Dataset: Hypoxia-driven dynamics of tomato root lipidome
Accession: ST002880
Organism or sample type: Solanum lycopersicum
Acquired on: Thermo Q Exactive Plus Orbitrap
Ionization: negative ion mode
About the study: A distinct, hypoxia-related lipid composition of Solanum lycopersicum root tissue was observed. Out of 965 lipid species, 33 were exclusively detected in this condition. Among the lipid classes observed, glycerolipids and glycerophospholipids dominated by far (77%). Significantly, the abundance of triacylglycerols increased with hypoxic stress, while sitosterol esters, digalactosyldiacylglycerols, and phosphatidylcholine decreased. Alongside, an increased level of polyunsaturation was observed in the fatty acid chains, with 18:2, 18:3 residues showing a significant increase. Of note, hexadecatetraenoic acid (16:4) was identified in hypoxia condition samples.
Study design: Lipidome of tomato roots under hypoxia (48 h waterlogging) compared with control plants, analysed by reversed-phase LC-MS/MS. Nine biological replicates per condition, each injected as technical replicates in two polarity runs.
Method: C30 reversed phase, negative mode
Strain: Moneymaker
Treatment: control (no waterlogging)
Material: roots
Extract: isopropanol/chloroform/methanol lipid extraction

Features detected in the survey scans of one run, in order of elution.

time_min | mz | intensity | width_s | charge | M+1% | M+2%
12.30 | 762.5062 | 6.3e4 | 11 | - | - | -
12.30 | 144.9162 | 5.9e4 | 13 | - | - | -
12.30 | 343.8526 | 5.6e4 | 18 | - | - | -
12.30 | 505.4264 | 5.5e4 | 11 | - | - | -
12.32 | 770.4980 | 3.0e5 | 11 | 1 | 46 | -
12.32 | 342.8550 | 2.2e5 | 14 | - | - | -
12.32 | 162.8923 | 1.5e5 | 19 | - | - | -
12.32 | 341.8573 | 1.4e5 | 18 | - | - | -
12.32 | 159.8928 | 1.3e5 | 18 | - | - | -
12.32 | 160.9344 | 1.2e5 | 16 | - | - | -
12.32 | 101.9400 | 1.2e5 | 21 | - | - | -
12.32 | 779.4983 | 9.6e4 | 10 | - | - | -
12.32 | 210.9159 | 8.0e4 | 16 | - | - | -
12.32 | 261.9141 | 7.3e4 | 16 | - | - | -
12.32 | 158.8921 | 7.1e4 | 16 | - | - | -
12.32 | 754.5395 | 6.9e4 | 13 | 1 | 55 | -
12.32 | 784.5136 | 5.4e4 | 10 | - | - | -
12.32 | 144.9784 | 5.3e4 | 34 | - | - | -
12.35 | 134.8934 | 4.1e5 | 24 | - | - | -
12.35 | 131.9144 | 1.6e5 | 35 | - | - | -
12.35 | 551.1986 | 1.5e5 | 19 | 1 | 27 | -
12.35 | 136.8904 | 1.5e5 | 55 | - | - | -
12.35 | 206.9721 | 1.3e5 | 24 | - | - | -
12.35 | 102.9305 | 1.2e5 | 34 | - | - | -
12.35 | 156.8938 | 1.2e5 | 18 | - | - | -
12.35 | 180.9725 | 1.1e5 | 19 | - | - | -
12.35 | 115.9594 | 1.1e5 | 10 | - | - | -
12.35 | 160.8916 | 1.0e5 | 19 | - | - | -
12.35 | 159.0389 | 8.3e4 | 10 | - | - | -
12.35 | 334.8547 | 7.4e4 | 13 | - | - | -
12.35 | 160.9900 | 7.1e4 | 19 | - | - | -
12.35 | 178.9768 | 6.3e4 | 14 | - | - | -
12.35 | 779.5323 | 6.2e4 | 8 | - | - | -
12.35 | 257.9084 | 6.0e4 | 14 | - | - | -
12.35 | 728.5302 | 5.8e4 | 11 | - | - | -
12.35 | 200.8505 | 5.3e4 | 11 | - | - | -
12.35 | 299.9191 | 5.1e4 | 16 | - | - | -
12.35 | 203.8831 | 4.9e4 | 13 | - | - | -
12.35 | 183.8970 | 4.9e4 | 14 | - | - | -
12.38 | 145.9301 | 3.4e5 | 21 | - | - | -
12.38 | 259.9006 | 2.0e5 | 13 | - | - | -
12.38 | 199.8504 | 1.8e5 | 14 | - | - | -
12.38 | 303.8985 | 1.8e5 | 14 | 1 | 23 | -
12.38 | 201.8584 | 1.2e5 | 13 | - | - | -
12.38 | 158.9817 | 1.0e5 | 10 | - | - | -
12.38 | 794.5344 | 9.9e4 | 11 | - | - | -
12.38 | 101.9227 | 9.7e4 | 34 | - | - | -
12.38 | 188.8870 | 9.0e4 | 24 | - | - | -
12.38 | 644.1807 | 8.4e4 | 19 | - | - | -
12.38 | 256.9062 | 7.6e4 | 13 | - | - | -
12.38 | 332.8265 | 7.4e4 | 13 | - | - | -
12.38 | 157.8999 | 7.1e4 | 13 | - | - | -
12.38 | 207.1385 | 6.9e4 | 73 | - | - | -
12.38 | 333.8560 | 6.7e4 | 13 | - | - | -
12.38 | 198.8637 | 6.6e4 | 11 | - | - | -
12.38 | 206.8826 | 6.6e4 | 21 | - | - | -
12.38 | 643.4413 | 6.3e4 | 11 | - | - | -
12.38 | 330.8570 | 5.8e4 | 13 | - | - | -
12.38 | 260.8992 | 5.0e4 | 16 | - | - | -
12.38 | 274.8958 | 5.0e4 | 14 | - | - | -
12.40 | 575.4350 | 3.0e5 | 13 | 1 | 33 | -
12.40 | 693.4740 | 2.1e5 | 13 | 1 | 37 | -
12.40 | 112.9461 | 1.5e5 | 10 | - | - | -
12.40 | 213.9101 | 1.5e5 | 16 | - | - | -
12.40 | 728.4799 | 1.1e5 | 18 | 1 | 66 | -
12.40 | 158.9107 | 7.3e4 | 11 | - | - | -
12.40 | 818.5554 | 6.2e4 | 6 | 1 | 36 | -
12.40 | 228.9054 | 5.9e4 | 16 | - | - | -
12.43 | 750.5070 | 2.9e5 | 9 | 1 | 44 | 12
12.43 | 705.4714 | 1.9e5 | 13 | 1 | 31 | -
12.43 | 682.4874 | 1.4e5 | 13 | 1 | 28 | -
12.43 | 614.5003 | 1.1e5 | 13 | 1 | 59 | -
12.43 | 112.9977 | 8.5e4 | 10 | - | - | -
12.43 | 795.5007 | 5.4e4 | 8 | - | - | -
12.53 | 766.5416 | 1.1e5 | 18 | - | - | -
12.58 | 975.4912 | 8.8e4 | 18 | - | - | -
12.61 | 830.5723 | 1.7e5 | 13 | - | - | -
12.61 | 827.6457 | 7.0e4 | 13 | - | - | -
12.61 | 797.6142 | 6.1e4 | 12 | 1 | 38 | -
12.61 | 112.9975 | 5.5e4 | 5 | - | - | -
12.62 | 754.5033 | 1.3e5 | 11 | 1 | 43 | -
12.62 | 827.3325 | 6.5e4 | 9 | 1 | 52 | -
12.62 | 894.5473 | 5.1e4 | 16 | - | - | -
12.63 | 825.7924 | 6.6e4 | 6 | - | - | -
12.63 | 772.5153 | 1.6e5 | 15 | - | - | -
12.63 | 816.5316 | 6.6e4 | 16 | 1 | 39 | -
12.63 | 112.9977 | 6.1e4 | 4 | - | - | -
12.63 | 206.6417 | 5.0e4 | 14 | - | - | -
12.65 | 825.7724 | 5.0e4 | 13 | 1 | 60 | -
12.66 | 773.5183 | 8.2e4 | 14 | - | - | -
12.68 | 976.4902 | 5.5e4 | 18 | - | - | -
12.70 | 719.4874 | 2.0e5 | 14 | 1 | 45 | -
12.72 | 889.5298 | 1.1e5 | 9 | 1 | 46 | -
12.72 | 947.5950 | 1.0e5 | 9 | 1 | 59 | -
12.72 | 935.5196 | 8.4e4 | 7 | 1 | 63 | -
12.75 | 113.0231 | 1.8e5 | 20 | - | - | -
12.75 | 791.5305 | 1.4e5 | 7 | 1 | 40 | -
12.75 | 765.5157 | 7.8e4 | 8 | 1 | 39 | -
12.75 | 856.5248 | 7.4e4 | 7 | - | - | -
12.75 | 409.3114 | 6.0e4 | 14 | - | - | -
